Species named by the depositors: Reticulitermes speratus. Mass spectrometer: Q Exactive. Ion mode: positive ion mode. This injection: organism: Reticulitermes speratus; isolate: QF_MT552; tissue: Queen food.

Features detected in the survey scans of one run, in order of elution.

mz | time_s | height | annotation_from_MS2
256.227 | 1230 | 3.6e5 |
429.252 | 1240 | 3.4e5 |
439.238 | 1240 | 3.2e5 |
334.310 | 1244 | 1.6e6 | C22H40NO+
450.379 | 1248 | 5.8e5 |
415.342 | 1248 | 3.4e5 |
228.196 | 1251 | 1.0e7 |
244.191 | 1251 | 6.6e6 |
386.327 | 1251 | 1.8e6 |
771.646 | 1251 | 1.6e6 |
226.180 | 1251 | 1.3e6 |
408.308 | 1251 | 1.2e6 |
424.282 | 1251 | 8.8e5 |
271.227 | 1251 | 8.1e5 |
403.353 | 1251 | 5.8e5 |
417.369 | 1251 | 4.2e5 |
270.243 | 1251 | 4.1e5 | C16H32NO2+
334.310 | 1267 | 9.9e5 | C22H40NO+
360.991 | 1275 | 3.1e5 |
275.118 | 1275 | 3.1e5 |
628.195 | 1279 | 9.3e5 |
334.310 | 1287 | 4.6e5 |
471.300 | 1289 | 1.2e6 |
490.332 | 1289 | 8.2e5 |
435.176 | 1289 | 3.6e5 |
573.900 | 1289 | 3.4e5 |
452.270 | 1289 | 3.4e5 |
447.326 | 1289 | 3.3e5 |
452.203 | 1292 | 3.1e5 | C21H30N3O8+
284.295 | 1296 | 6.2e5 |
415.342 | 1298 | 3.3e6 |
341.305 | 1298 | 7.0e5 |
450.379 | 1300 | 1.2e7 |
455.334 | 1300 | 2.6e6 |
433.353 | 1300 | 2.1e6 |
471.309 | 1300 | 7.7e5 |
310.310 | 1329 | 6.6e6 |
459.240 | 1329 | 1.0e6 |
555.854 | 1329 | 6.1e5 |
341.305 | 1329 | 5.6e5 | C21H41O3+
376.342 | 1329 | 4.3e5 | C21H46NO4+
461.241 | 1329 | 3.8e5 |
502.267 | 1329 | 3.3e5 |
801.577 | 1329 | 3.3e5 |
527.859 | 1329 | 3.1e5 |
770.536 | 1331 | 1.4e6 |
359.315 | 1331 | 7.4e5 | C21H43O4+
453.254 | 1331 | 7.3e5 |
443.268 | 1331 | 6.0e5 |
489.337 | 1331 | 5.5e5 |
472.285 | 1331 | 5.2e5 |
427.290 | 1331 | 4.8e5 |
741.582 | 1331 | 3.8e5 |
518.290 | 1331 | 3.7e5 |
456.290 | 1341 | 4.3e5 |
360.991 | 1351 | 2.9e5 |
443.268 | 1356 | 5.0e5 |
489.337 | 1358 | 4.2e5 |
518.290 | 1358 | 4.1e5 |
458.231 | 1358 | 3.5e5 |
770.536 | 1362 | 3.5e6 |
744.585 | 1362 | 1.5e6 |
459.240 | 1362 | 8.6e5 |
565.430 | 1362 | 5.9e5 |
500.267 | 1362 | 5.0e5 |
771.040 | 1362 | 3.7e5 |
950.194 | 1362 | 3.4e5 |
817.551 | 1362 | 3.3e5 |
677.229 | 1362 | 3.0e5 |
573.900 | 1364 | 3.7e6 |
555.854 | 1364 | 2.4e6 |
502.268 | 1364 | 1.8e6 |
808.100 | 1364 | 1.2e6 |
826.146 | 1364 | 1.2e6 |
513.843 | 1364 | 9.4e5 |
819.549 | 1364 | 9.1e5 |
554.870 | 1364 | 7.1e5 |
571.906 | 1364 | 6.4e5 |
545.869 | 1364 | 6.1e5 |
630.771 | 1364 | 4.8e5 |
780.141 | 1364 | 4.2e5 |
458.245 | 1364 | 3.6e5 |
327.326 | 1366 | 5.8e5 |
285.279 | 1366 | 2.9e5 |
376.342 | 1368 | 4.9e7 |
359.316 | 1368 | 3.4e7 | C21H43O4+
341.305 | 1368 | 1.0e7 | C21H41O3+
736.598 | 1368 | 2.5e6 |
741.583 | 1368 | 1.0e6 |
728.609 | 1368 | 8.7e5 |
557.443 | 1368 | 7.1e5 |
267.268 | 1368 | 5.1e5 | C18H35O+
345.336 | 1368 | 5.1e5 |
549.455 | 1368 | 3.7e5 |
742.636 | 1368 | 3.3e5 |
391.284 | 1370 | 1.7e7 |
785.599 | 1372 | 5.1e5 |
381.297 | 1374 | 8.7e5 |
801.577 | 1374 | 6.6e5 |
453.254 | 1376 | 5.7e5 |
472.285 | 1376 | 4.6e5 |
489.337 | 1376 | 4.3e5 |
443.268 | 1378 | 5.3e5 |
518.290 | 1378 | 4.9e5 |
336.326 | 1391 | 1.2e7 | C22H41NO [M+H]+
319.299 | 1391 | 6.1e5 |
353.353 | 1394 | 6.5e5 |
256.227 | 1398 | 3.5e5 |
371.316 | 1400 | 3.2e5 |
478.178 | 1405 | 7.5e5 |
386.399 | 1420 | 3.3e5 |
360.991 | 1430 | 3.4e5 |
336.326 | 1432 | 1.1e6 | C22H42NO+
324.326 | 1446 | 3.0e5 |
702.214 | 1468 | 8.3e5 |
473.318 | 1470 | 9.8e5 | C29H46O3P+
490.345 | 1470 | 5.7e5 |
336.326 | 1500 | 5.7e5 |
638.337 | 1508 | 5.3e5 |
527.859 | 1516 | 5.4e5 |
379.014 | 1516 | 5.2e5 |
312.326 | 1540 | 7.1e5 |
488.395 | 1543 | 9.6e5 |
499.332 | 1545 | 6.8e5 |
518.363 | 1545 | 5.7e5 |
419.316 | 1547 | 5.2e6 |
338.407 | 1554 | 5.3e5 |
338.420 | 1554 | 4.0e5 |
304.267 | 1554 | 3.6e5 |
511.369 | 1556 | 6.1e5 |
338.308 | 1556 | 5.5e5 |
360.323 | 1556 | 4.9e5 |
338.381 | 1556 | 4.8e5 |
489.315 | 1556 | 4.6e5 |
539.328 | 1556 | 3.2e5 |
282.279 | 1556 | 2.9e5 | C18H36NO+
451.426 | 1556 | 2.9e5 |
304.307 | 1556 | 2.9e5 |
338.342 | 1558 | 4.0e8 |
675.677 | 1558 | 1.2e8 |
355.368 | 1558 | 1.7e7 |
321.315 | 1558 | 4.5e6 |
497.316 | 1558 | 1.6e6 |
303.305 | 1558 | 7.7e5 | C22H39+
339.323 | 1558 | 6.7e5 |
422.294 | 1558 | 6.0e5 |
624.557 | 1558 | 3.6e5 |
268.264 | 1558 | 3.0e5 |
379.013 | 1560 | 6.8e5 |
467.301 | 1560 | 6.3e5 |
338.375 | 1560 | 4.1e5 |
445.288 | 1560 | 3.5e5 |
466.374 | 1560 | 3.1e5 |
438.267 | 1560 | 3.1e5 |
423.275 | 1560 | 3.0e5 |
338.267 | 1562 | 4.9e5 |
441.298 | 1576 | 3.3e5 |
409.329 | 1597 | 6.8e5 |
500.316 | 1597 | 3.7e5 |
471.300 | 1597 | 3.7e5 |
481.285 | 1597 | 3.1e5 |
517.368 | 1597 | 3.0e5 |
338.342 | 1599 | 4.1e6 |
404.373 | 1599 | 6.2e5 | C23H50NO4+
546.322 | 1599 | 3.2e5 |
387.347 | 1599 | 2.9e5 |
552.197 | 1610 | 3.5e5 |
414.431 | 1623 | 3.1e5 |
934.641 | 1625 | 6.4e5 |
776.233 | 1632 | 6.4e5 |
547.520 | 1636 | 5.9e5 |
555.854 | 1656 | 1.3e7 |
527.859 | 1656 | 2.8e6 |
379.014 | 1656 | 1.5e6 |
243.019 | 1656 | 6.7e5 |
262.050 | 1656 | 5.7e5 |
467.803 | 1656 | 4.7e5 |
378.978 | 1656 | 4.5e5 |
393.066 | 1656 | 3.7e5 |
362.991 | 1656 | 3.2e5 |
352.357 | 1664 | 4.7e5 |
801.553 | 1680 | 1.3e6 |
379.014 | 1710 | 6.3e5 |
527.859 | 1710 | 4.2e5 |
444.405 | 1743 | 5.1e6 |
427.378 | 1745 | 2.7e6 | C26H51O4+
462.147 | 1754 | 4.4e7 |
445.120 | 1754 | 6.8e6 |
466.140 | 1754 | 8.7e5 |
429.089 | 1754 | 6.2e5 |
572.154 | 1754 | 5.6e5 |
340.357 | 1758 | 3.7e6 |
366.373 | 1761 | 1.0e7 |
383.400 | 1761 | 6.0e5 |
675.544 | 1763 | 5.4e5 | SM 32:1;O2, C37H75N2O6P [M+H]+
850.252 | 1773 | 5.9e5 |
304.267 | 1777 | 3.4e5 |
527.859 | 1798 | 1.2e6 |
379.014 | 1798 | 6.7e5 |
662.476 | 1829 | 2.9e5 |
